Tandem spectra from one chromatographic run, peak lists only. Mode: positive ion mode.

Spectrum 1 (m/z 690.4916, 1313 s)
Main peaks: 303.231 335.222 655.455 656.458
Other peaks: 95.084 151.151 317.211 321.239 353.236 657.466

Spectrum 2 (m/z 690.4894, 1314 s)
Main peaks: 303.232 335.221 655.454 656.461
Other peaks: 151.149 285.226 317.212 336.225 353.233 657.463

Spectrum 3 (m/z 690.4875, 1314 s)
Main peaks: 303.230 335.222 655.457 656.465
Other peaks: 304.234 317.214 321.242 336.222 353.234 657.475

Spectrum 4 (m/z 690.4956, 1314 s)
Main peaks: 335.221 655.458 656.460
Other peaks: 151.148 285.220 303.231 317.212 336.222 353.230 657.460

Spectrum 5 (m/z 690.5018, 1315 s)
Main peaks: 303.230 317.212 335.223 655.455 656.458
Other peaks: 151.147 285.224 336.221 353.236 657.471

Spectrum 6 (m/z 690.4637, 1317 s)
Main peaks: 303.236 335.221 655.457 656.461
Other peaks: 175.148 304.233 317.209 321.241 353.235 657.466

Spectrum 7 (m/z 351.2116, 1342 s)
Main peaks: 81.070 107.087 121.102 123.118 133.098 137.096 151.114
Other peaks: 109.100 121.066 124.122

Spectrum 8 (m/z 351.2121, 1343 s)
Main peaks: 93.070 95.086 107.086 109.099 119.087 121.106 123.082 123.116 151.112 169.123

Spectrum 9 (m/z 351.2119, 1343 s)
Main peaks: 93.070 107.086 119.084 121.100 123.080 123.117 151.112 169.120
Other peaks: 105.071 133.103

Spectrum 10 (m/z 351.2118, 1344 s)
Main peaks: 93.070 107.087 119.087 121.065 123.080 123.116 151.111 159.113
Other peaks: 95.087 133.100

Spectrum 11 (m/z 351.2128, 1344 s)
Main peaks: 93.071 95.087 107.085 119.085 121.063 123.079 123.115 151.111 159.120 169.127

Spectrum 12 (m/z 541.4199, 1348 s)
Main peaks: 203.176 204.182 303.235
Other peaks: 133.082 163.147 173.090 177.177 221.193 333.230 510.165

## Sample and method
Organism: Eremophila fraseri
MS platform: micrOTOF-Q II
Setting: eremean
Material: leaf extract
Phylogenetic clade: h11
Title: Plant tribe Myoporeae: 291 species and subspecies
